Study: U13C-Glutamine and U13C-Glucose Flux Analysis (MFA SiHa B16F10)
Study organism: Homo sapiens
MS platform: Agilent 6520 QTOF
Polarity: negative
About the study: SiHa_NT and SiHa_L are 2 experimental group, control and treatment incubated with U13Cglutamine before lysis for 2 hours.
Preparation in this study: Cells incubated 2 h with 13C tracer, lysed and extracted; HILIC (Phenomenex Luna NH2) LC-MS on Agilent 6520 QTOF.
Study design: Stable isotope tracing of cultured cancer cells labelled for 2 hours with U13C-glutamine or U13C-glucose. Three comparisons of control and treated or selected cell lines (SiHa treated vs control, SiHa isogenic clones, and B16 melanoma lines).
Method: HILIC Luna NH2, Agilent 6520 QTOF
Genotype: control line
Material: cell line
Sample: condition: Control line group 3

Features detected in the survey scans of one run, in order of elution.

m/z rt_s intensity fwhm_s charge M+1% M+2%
440.308 231 1.0e3 13 - - -
259.244 232 3.4e3 19 - - -
765.551 232 3.1e3 12 - - -
267.233 232 2.5e3 10 - - -
687.492 232 2.4e3 7 - - -
304.052 232 2.0e3 28 - - -
271.225 232 1.1e3 12 - - -
839.571 232 1.1e3 27 - - -
728.520 233 1.6e3 44 1 51 -
513.307 233 1.5e3 28 - - -
813.560 233 1.2e3 34 - - -
353.051 233 1.2e3 14 - - -
439.299 234 2.1e3 25 - - -
182.074 234 1.7e3 34 - - -
515.314 234 1.4e3 6 - - -
239.128 234 1.1e3 7 - - -
757.549 235 3.7e3 30 - - -
830.642 235 2.1e3 25 - - -
299.131 235 2.0e3 12 - - -
286.103 235 1.2e3 38 - - -
180.063 236 2.9e3 27 - - -
537.317 236 1.8e3 24 - - -
213.088 236 1.6e3 17 - - -
861.607 236 1.2e3 11 - - -
744.531 236 1.0e3 30 - - -
297.244 237 3.7e3 24 1 23 -
226.018 237 2.1e3 15 - - -
660.458 237 1.8e3 33 - - -
740.540 237 1.7e3 31 1 60 -
277.137 237 1.5e3 8 - - -
343.163 237 1.5e3 18 - - -
255.087 237 1.2e3 10 - - -
272.098 237 1.0e3 13 - - -
161.045 238 2.5e3 62 - - -
515.309 238 1.7e3 22 - - -
229.205 238 1.3e3 19 - - -
821.590 238 1.2e3 14 - - -
766.557 238 1.2e3 10 - - -
535.303 238 1.1e3 31 - - -
242.222 238 1.0e3 10 - - -
226.074 239 1.1e3 16 - - -
482.175 240 2.7e3 30 - - -
465.165 240 2.0e3 24 - - -
239.076 240 1.3e3 13 - - -
235.226 240 1.2e3 26 - - -
343.220 240 1.0e3 8 - - -
478.290 240 1.0e3 21 - - -
687.482 241 2.8e3 20 - - -
220.051 241 2.7e3 53 - - -
815.617 241 2.4e3 10 - - -
507.273 241 2.0e3 32 - - -
233.221 241 1.8e3 23 - - -
819.586 241 1.4e3 5 1 52 -
785.555 241 1.3e3 16 - - -
555.275 241 1.1e3 29 - - -
893.621 241 1.1e3 12 - - -
829.639 242 3.8e3 27 - - -
845.598 242 1.7e3 19 - - -
71.015 242 1.4e3 52 - - -
270.216 242 1.1e3 8 - - -
704.575 243 2.2e3 26 1 41 -
356.172 243 1.5e3 33 - - -
228.204 244 2.9e3 23 - - -
512.301 244 2.4e3 32 - - -
298.148 244 1.8e3 35 - - -
231.214 244 1.5e3 26 - - -
403.137 244 1.1e3 29 - - -
742.545 244 1.1e3 36 - - -
785.547 244 1.1e3 13 - - -
733.519 245 1.1e3 24 - - -
573.213 245 1.1e3 19 - - -
227.091 246 3.5e3 35 - - -
814.553 246 2.7e3 48 - - -
367.357 246 1.8e3 28 - - -
389.127 246 1.3e3 27 - - -
171.139 246 1.2e3 14 - - -
131.193 246 1.1e3 55 - - -
403.141 246 1.0e3 8 - - -
141.019 246 9.9e2 9 - - -
312.163 247 3.6e3 49 - - -
910.555 247 2.9e3 24 - - -
277.141 247 1.9e3 27 - - -
907.536 247 1.3e3 29 - - -
413.283 247 1.2e3 13 - - -
222.049 247 1.1e3 25 - - -
380.153 248 3.4e3 56 - - -
376.144 248 2.6e3 97 - - -
713.495 248 1.4e3 33 - - -
867.544 248 1.4e3 9 - - -
275.104 248 1.3e3 35 - - -
567.223 248 1.1e3 28 - - -
909.555 249 3.0e3 22 - - -
225.185 249 2.0e3 24 - - -
827.575 249 1.7e3 34 - - -
270.150 249 1.5e3 33 - - -
563.226 249 1.2e3 43 - - -
847.601 250 2.6e3 14 - - -
209.068 250 1.0e3 11 - - -
272.103 250 1.0e3 22 - - -
187.083 251 3.2e3 37 - - -
